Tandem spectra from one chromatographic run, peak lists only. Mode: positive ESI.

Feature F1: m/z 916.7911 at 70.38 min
900.5452	4
899.8019	100
898.9360	9
881.7798	63
799.7416	3
773.7306	3
757.6411	2
643.5660	13
621.6390	3
619.5587	60
618.5557	5
617.5319	92
616.6823	4
615.5354	81
605.5518	6
603.5962	60
602.6234	2
601.5956	29
599.6294	5
597.6097	3
593.6917	2
577.5554	5

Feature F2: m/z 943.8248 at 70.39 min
943.8119	100
926.8779	90
925.6758	33
908.8502	43
895.9554	5
884.9421	7
883.8888	16
795.5862	6
687.6504	8
673.6554	5
661.7520	7
659.4415	6
658.8242	6
646.6040	28
645.5568	12
644.5493	33
643.6955	12
642.8525	8
639.4403	6
632.6332	12
630.6307	12
627.5580	9
620.6525	9
619.5212	7
618.5917	9
617.6681	23
616.5801	26
615.4993	5
604.5161	22
603.5664	8
602.6785	10
601.6503	8
600.8799	10
599.5316	12
576.5435	7
575.5884	6

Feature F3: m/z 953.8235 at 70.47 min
937.5172	4
936.8240	100
935.8149	2
918.8187	6
680.6005	4
656.5822	10
655.6281	5
654.5839	18
653.6200	9
652.5608	3
651.5781	2
630.5731	6
629.5980	2
628.5767	3
626.5581	5
608.5751	10
607.5865	15
606.5856	9
605.5836	4
604.5862	7
603.6069	4
602.5779	5
600.5872	2

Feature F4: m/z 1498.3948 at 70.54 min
1465.1088	8
1464.2212	15
502.9564	30
459.0200	42
429.9108	20
429.2162	100
415.1324	36
355.0233	39
340.9500	37
327.1858	18
325.0562	3

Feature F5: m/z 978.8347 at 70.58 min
962.5430	3
961.7703	100
943.8268	6
681.6059	15
679.5736	34
677.5465	2
657.5599	2
655.5862	3
653.6288	3
651.5619	4
633.6332	13
632.5897	12
631.6019	5
629.5483	6
603.5354	10
601.5152	10

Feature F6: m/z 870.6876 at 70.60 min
854.6305	3
853.7347	56
852.8577	6
835.6653	7
614.7130	2
608.4956	3
599.5182	15
597.5413	16
577.5471	3
575.5502	13
573.5158	23
571.5662	4
551.5521	3
502.4357	2
183.9992	100

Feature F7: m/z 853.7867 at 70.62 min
836.7786	12
581.2537	4
580.4938	81
579.5135	100
578.5297	48
577.5801	11
554.4917	28
553.5221	40
552.5264	23
551.5382	8

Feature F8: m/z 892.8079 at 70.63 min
875.8007	63
874.8140	13
874.1625	4
857.7455	19
650.6025	5
623.5885	10
621.5812	4
620.5835	3
619.5339	100
618.6025	18
617.5759	8
613.5944	4
611.5671	13
609.5401	5
607.4856	3
606.5300	5
605.5308	16
604.5459	18
603.6414	14
602.5801	6
601.5386	12
595.6416	21
594.5355	21
593.5277	81
592.5380	22
591.5988	17
590.5248	7
589.8337	5
580.5541	4
579.5322	5
578.5771	6
577.5349	69
576.5713	17
575.5673	10
562.5563	4
551.5561	4

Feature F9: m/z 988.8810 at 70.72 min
972.8575	12
970.8732	100
969.8339	27
957.1053	12
954.7791	20
953.8058	21
952.8022	8
911.7717	6
908.6801	7
873.1003	19
871.7428	10
840.7825	10
834.7035	5
803.7145	7
788.4763	15
771.6273	13
756.5052	8
743.3313	9
731.8843	5
722.7126	6
721.8158	8
710.5996	6
708.1199	9
687.7012	7
675.5920	12
645.3916	6
643.5137	8
632.2897	13
619.7651	16
607.6082	15
605.8197	6
591.6238	6
575.4650	6
479.2957	7
439.3528	12
403.2735	7

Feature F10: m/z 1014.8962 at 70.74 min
1005.9388	20
997.7291	100
996.8700	71
979.8020	32
971.8024	21
957.3152	15
954.8459	34
940.8849	32
922.7097	22
879.7432	11
873.9680	10
845.7360	14
811.7111	16
805.7233	10
758.3787	12
736.7369	13
674.5964	17
665.6356	15
658.5190	10
641.6578	15
633.6862	25
621.4689	10
611.6697	16
605.6052	15
603.6252	19
593.6046	16
591.7010	15
551.6072	17
547.7527	15
510.6009	18
509.3786	13
505.4383	12
385.0976	24
367.2653	13
347.1768	14
326.8203	12

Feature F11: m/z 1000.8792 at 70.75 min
983.7637	14
982.8519	100
965.8523	5
964.7157	6
963.9960	8
946.8848	5
940.9727	14
926.7343	6
926.1112	18
924.9567	5
907.8048	16
893.4713	8
886.9203	9
875.0048	9
870.8247	6
863.7943	7
824.5773	11
802.8615	7
779.5486	6
750.6147	11
736.6599	6
718.7510	15
709.5388	6
691.7318	9
690.6779	9
665.5366	6
650.5228	7
643.5234	8
618.7819	5
552.5051	16
551.6779	9
509.5070	6
495.2764	7
467.3486	7
424.4249	6
355.3434	7

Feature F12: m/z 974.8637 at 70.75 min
957.7563	20
956.8281	100
940.9982	12
939.9061	20
923.8097	9
916.7930	6
914.7916	17
912.7850	11
898.7057	6
897.8531	11
878.7701	8
877.9027	7
870.9329	13
855.0305	6
802.8049	7
800.7448	8
775.8309	8
692.6445	15
691.5786	10
673.6948	8
659.5715	13
653.6259	6
646.8303	11
633.6388	9
621.8528	11
619.5365	24
617.5145	27
607.5228	7
605.5268	13
603.5667	14
601.6209	13
589.5869	7
577.4912	7
551.7086	7
521.3206	7
423.4695	6

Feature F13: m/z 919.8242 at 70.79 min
902.8483	29
901.7767	6
884.7784	24
866.8157	3
663.6817	2
621.5610	4
620.5394	100
619.5742	48
618.4921	6
604.5195	32
603.5103	19
602.4971	12
601.5558	4
592.5442	3
494.3852	2

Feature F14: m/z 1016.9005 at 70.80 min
1000.0557	47
998.9694	100
985.8722	11
982.9456	19
981.7896	8
980.6941	15
958.9376	12
956.9200	38
942.7294	11
941.6699	14
923.8766	12
902.3816	13
898.8014	8
890.7816	9
874.7349	9
847.8293	8
800.8779	9
758.5349	8
749.6172	8
729.6013	7
715.9008	10
704.6327	10
677.5815	9
676.4303	8
666.7000	7
647.5909	10
633.6182	9
625.4263	9
624.5644	8
617.5256	13
605.6105	7
603.6940	8
575.5164	9
517.3726	7
481.2023	11
474.4462	7

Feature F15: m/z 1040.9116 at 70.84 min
1040.8986	63
1023.7661	16
1022.8384	100
1004.9915	24
995.3372	8
982.8329	20
980.8364	21
966.7456	7
966.1222	7
950.7948	7
889.7596	12
887.7581	10
878.9620	7
870.4313	10
866.7491	7
845.7737	9
822.6190	18
795.6310	6
738.6844	8
735.5140	6
695.6028	15
679.3398	9
649.5631	9
619.6515	10
618.7841	9
617.4525	12
609.3706	8
607.7827	7
593.7639	16
565.6257	12
493.6773	9
491.3779	9
421.3140	13
281.0782	12
266.2738	8
237.1298	26

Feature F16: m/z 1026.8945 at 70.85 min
1009.7368	42
1008.8535	100
997.4568	8
992.9653	17
980.8608	11
968.9264	32
966.8951	15
955.2166	7
952.9579	23
951.7826	12
950.7091	18
936.8542	11
933.8826	7
907.8636	7
896.1172	12
860.4612	8
825.0769	11
822.7635	9
810.8894	13
774.5045	8
724.3776	8
712.7606	15
685.8236	10
659.5974	9
637.7083	9
636.6069	8
635.4916	11
618.8420	8
603.5200	7
596.4232	12
593.5347	16
579.5991	7
528.3428	10
521.4954	9
493.3997	13
381.3260	8

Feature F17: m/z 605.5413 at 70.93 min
549.5782	5
548.5364	5
531.5983	18
530.5098	13
342.2430	6
341.2708	26
340.2767	8
339.2584	7
325.2493	3
323.2293	6
322.2900	10
321.2213	26
320.2311	19
319.2113	13
293.3117	7
268.2508	4
267.2332	36
266.2394	42
265.2134	100
264.1951	10
263.1703	8
249.2032	10
248.2151	8
247.2912	25
246.2147	4
245.1922	4
191.2188	4
179.1606	3
177.1387	4
165.1449	5
163.1136	6
161.0412	3
151.0848	6
149.1418	10
137.1709	6
135.0595	12

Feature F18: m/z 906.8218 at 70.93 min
890.5822	2
889.7817	75
888.7540	8
871.7457	10
633.5586	6
632.6595	5
631.4152	5
627.5302	8
625.5166	18
623.4814	9
609.5468	18
608.5348	33
607.5411	76
606.5389	100
605.5346	96
604.5370	71
603.5189	41
602.5498	11
601.5450	4
579.5277	2
578.5689	4
577.5863	3

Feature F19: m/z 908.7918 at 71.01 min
891.7373	63
890.7960	9
889.7747	3
873.7632	10
855.7485	3
652.4816	4
651.5538	26
649.5659	4
635.5996	24
629.6153	4
628.5204	33
627.5490	44
626.5186	61
625.5189	81
624.5092	51
623.5168	58
617.4666	10
609.5402	20
608.5998	9
607.5599	9
606.5243	10
605.5513	13
604.5829	9
603.5670	10
602.7950	5
601.5616	8
599.5420	3
597.3696	5
593.5160	21
589.4537	4
579.6223	4
577.5649	4
575.4875	5
563.5160	100
509.5114	2
311.2880	5

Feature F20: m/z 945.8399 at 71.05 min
929.5411	8
928.7816	100
927.8591	33
912.1434	7
910.9138	53
829.6971	7
815.7816	7
689.6987	12
672.7472	7
663.8714	8
661.5753	9
660.8942	8
648.6143	22
647.6877	26
646.6484	39
645.6021	22
644.6483	27
643.3678	7
635.3135	9
632.5909	23
631.4285	23
630.6805	19
628.5168	12
620.7143	9
618.6888	19
617.6521	17
607.6157	8
606.6655	10
604.6450	14
603.7014	8
602.4004	13
601.5923	10
600.6772	14
599.6127	13
591.5665	7
494.6667	7

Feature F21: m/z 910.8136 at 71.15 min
894.9169	2
893.7532	100
653.5610	3
651.5181	6
637.4893	5
627.5370	3
625.5173	3
613.6213	4
611.5480	14
589.4980	5
563.5186	38
561.5171	7

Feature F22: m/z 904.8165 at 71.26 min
887.7781	41
887.0265	5
869.7836	7
631.5370	12
630.5707	5
609.6691	3
608.5331	4
607.5502	16
606.5239	14
605.5271	100
604.5583	40
603.5720	69
602.5878	25
601.5404	6
581.5799	6
580.5530	6
579.5530	3
577.5169	7
575.5332	3

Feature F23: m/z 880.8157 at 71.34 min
863.8811	16
608.4775	3
607.5743	100
606.6190	79
605.6096	20
581.5541	54
580.5687	56
579.5602	100
578.5818	79
577.6185	23
553.5782	5
552.5500	5
551.6174	3

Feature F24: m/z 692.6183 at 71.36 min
675.6744	40
674.5148	24
651.2794	3
633.4048	3
551.5110	7
373.1203	2
371.3346	45
370.3942	100
369.2813	38
367.1713	2
343.1610	2
203.1532	3
184.0947	3

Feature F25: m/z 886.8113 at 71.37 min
870.6831	3
869.7869	100
868.9015	17
851.8521	3
630.6486	5
629.5674	9
628.6365	5
627.7120	2
613.5383	3
604.5501	12
603.5245	12
602.5222	18
601.5302	22
599.5949	7
591.6665	2
590.4662	2
589.5341	46
587.5657	48
565.6202	8
564.6229	4
563.5443	4
539.4757	2
538.6285	3
528.4927	2
339.2122	2

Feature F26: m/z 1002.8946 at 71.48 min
985.7251	17
984.9612	100
968.8878	11
966.7808	25
960.3730	16
951.8138	16
949.7010	11
942.6454	39
940.9214	22
926.6340	9
924.7836	11
907.6665	11
901.6200	17
889.7563	15
885.9030	14
873.9321	12
861.9385	15
859.2135	25
852.7916	11
848.6403	10
840.1406	10
832.8690	11
772.6379	11
754.8479	11
746.7161	27
745.7679	18
700.5519	16
657.6993	9
649.5660	10
612.6273	11
607.5863	16
603.8771	31
601.6250	12
578.0486	10
559.5364	14
341.0671	10

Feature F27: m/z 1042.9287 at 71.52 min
1024.9460	100
1011.1400	8
1007.1096	40
999.7091	14
986.1388	8
984.6371	28
983.8809	11
982.5511	11
967.8650	26
951.0314	8
912.1497	18
900.8251	13
882.9966	11
880.6339	21
826.2777	10
805.5854	9
791.4659	14
790.4974	9
775.5358	13
749.7671	17
735.9109	16
733.9738	22
690.5867	14
659.5631	37
656.9531	9
607.6384	9
605.6594	20
603.6135	13
579.1665	8
551.5526	12
549.4428	12
523.5062	11
511.3097	9
487.5168	16
479.4610	10
293.1039	11

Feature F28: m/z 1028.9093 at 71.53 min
1028.9221	32
1011.9364	49
1010.9113	100
996.6837	12
993.8336	14
984.9816	10
981.0416	15
970.7274	9
969.9093	18
968.7457	15
956.8280	9
954.9254	13
953.7654	15
940.1426	9
938.8430	10
901.8220	11
873.8846	8
870.0731	11
868.7645	11
862.4839	8
768.6384	12
719.5653	8
714.4666	17
675.6614	8
671.5269	16
631.4425	9
625.6254	7
621.6450	10
620.7185	8
601.6241	12
585.2919	13
578.4363	12
552.8721	15
494.5382	10
467.5146	10
463.3726	19

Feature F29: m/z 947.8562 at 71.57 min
947.8491	100
930.7303	68
929.6638	56
912.9117	29
887.8939	4
861.6786	5
690.5789	5
674.6152	9
665.6998	8
663.8085	6
662.7363	10
649.6595	14
648.6815	38
647.7843	35
646.6207	26
645.6409	18
634.5780	13
633.7673	7
632.6360	24
631.5951	12
629.6750	8
627.7079	9
620.6124	36
619.5859	21
618.5967	15
606.6176	5
605.6040	9
604.6493	12
603.7356	17
602.6118	33
601.5594	26
591.5544	5
508.4966	4
350.3698	4
338.3066	5
291.2206	9

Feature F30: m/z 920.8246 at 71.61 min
904.7781	58
903.6914	7
886.7313	20
868.8309	3
648.6294	12
647.6267	4
639.5807	2
630.7838	2
624.6106	3
623.5192	2
622.5369	44
621.5993	24
620.5211	100
619.5441	56
608.6392	10
607.5980	10
606.5929	49
605.5272	23
604.4575	6
603.5363	5
602.6019	20
601.5466	12
594.5396	3
593.5067	2
583.7126	3
578.7164	2
577.6506	2
576.5867	10
575.5422	5
493.4156	3

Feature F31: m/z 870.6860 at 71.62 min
853.7523	37
852.8206	10
851.9000	5
835.7668	3
630.5137	6
629.6351	3
628.6036	8
627.5911	7
614.6344	7
613.5634	5
608.5060	3
601.6429	4
600.5342	2
599.5645	9
597.5167	10
590.5396	2
588.6069	5
586.5963	3
585.6326	3
577.5314	2
575.5276	11
573.5643	15
571.6455	3
564.5316	3
538.5162	4
537.6160	4
532.6768	4
531.5901	4
530.6292	13
529.5634	15
512.5797	3
511.7365	4
502.4846	3
341.2953	4
184.7750	4
184.0341	100

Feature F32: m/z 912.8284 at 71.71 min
895.7385	100
655.5519	4
654.5543	3
653.5214	5
639.5527	5
629.5032	4
628.5591	3
627.4901	6
626.5485	3
615.5055	3
613.5455	11
589.6268	4
567.6686	6
566.5193	7
565.5372	3
563.5287	32
537.5301	3

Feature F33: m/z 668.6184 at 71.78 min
651.5489	16
650.4841	24
632.4625	2
383.6610	3
371.3066	84
370.2771	100
369.2970	46
313.2686	3

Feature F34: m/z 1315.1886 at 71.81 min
1315.2023	100
1297.2261	55
1281.3036	7
1279.4790	4
1266.8142	15
1255.0393	6
1243.9497	11
1213.1312	7
1210.5514	14
1199.0325	11
851.9752	7
776.6863	9
728.4703	5
708.6437	4
655.7100	6
650.6006	22
603.4182	11
543.4954	8
280.9631	7

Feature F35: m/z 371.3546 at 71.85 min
371.3558	100
353.0408	2
329.0047	2
310.9947	3
289.2784	1
268.9477	4
261.2463	2
260.2440	2
258.2285	1
245.2148	2
244.2124	2
235.2303	1
217.1831	1
216.1806	2
204.1812	2
195.0345	55
176.1502	1
162.1347	3
161.1315	2
159.0138	2
150.1345	2
149.1307	1
148.1190	3
147.1156	2
136.1194	2
135.1158	2
118.9826	2
116.9672	12
110.1038	1
109.1004	2
96.0887	1
95.0850	2

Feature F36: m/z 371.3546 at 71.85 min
355.1750	29
353.2117	26
328.9978	100
315.2637	24
289.3508	38
288.2178	33
287.2065	30
275.2514	39
261.2492	40
260.2002	43
259.2033	64
258.1990	31
245.2151	66
244.2401	55
243.2216	25
235.2435	46
234.2328	53
230.1920	22
217.1644	21
216.1120	33
205.2242	33
204.1390	43
203.1706	20
195.0576	33
190.1178	26
189.1678	19
177.1674	20
163.1916	27
162.0992	36
161.0792	34
150.0960	20
149.0926	24
148.0694	34
147.1479	19
136.1216	34
135.1549	31

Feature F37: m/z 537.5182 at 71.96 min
521.1357	17
520.1036	41
519.4711	13
505.0839	6
504.1742	8
502.5669	2
501.4617	6
477.7055	3
476.2027	2
459.4825	3
421.3346	3
369.1312	2
303.1098	2
298.1642	3
297.2665	33
283.0781	5
282.1243	11
281.1180	100
263.2699	31
257.2918	8
240.0933	2
239.1916	5
225.2367	35
207.2596	2
185.1234	2
183.1912	10
179.1460	3
169.1524	14
165.1385	3
155.0811	25
141.1326	20
137.1156	3
127.1276	11
125.1318	2
113.1521	7
99.0774	9

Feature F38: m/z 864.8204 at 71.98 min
847.7938	59
846.7012	12
829.6672	3
805.6801	5
771.7386	3
619.7457	2
605.6249	6
593.6512	7
592.5950	6
591.5353	100
590.6580	17
589.6199	4
579.5458	10
578.4921	10
577.5070	74
576.8707	7
575.4866	2
567.5016	7
566.5704	10
565.5289	63
564.5468	33
563.5627	28
551.5824	6
549.4600	7
538.5337	2
537.5306	4
510.8759	2

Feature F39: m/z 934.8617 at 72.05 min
917.8638	52
916.9626	6
899.8541	2
661.6091	34
660.6573	27
659.6610	7
637.5778	3
636.5189	4
635.6127	95
634.6078	91
633.6083	100
632.6074	70
631.6133	18
608.2054	3
607.5719	67
606.5829	78
605.6016	45
604.6117	19
603.5907	5
579.5449	19
578.5375	22
577.5570	10
551.4945	3
550.5385	3

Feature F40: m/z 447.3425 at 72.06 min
431.1422	6
430.5298	2
307.1104	30
289.0508	100
148.9297	6
141.0540	60
99.0750	14
85.0780	19

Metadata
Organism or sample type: Mus musculus
Material: lung
Strain: C57BL/6J
Method: LC-MS/MS lipidomics, HSS T3 column, Velos Orbitrap, positive mode
Title: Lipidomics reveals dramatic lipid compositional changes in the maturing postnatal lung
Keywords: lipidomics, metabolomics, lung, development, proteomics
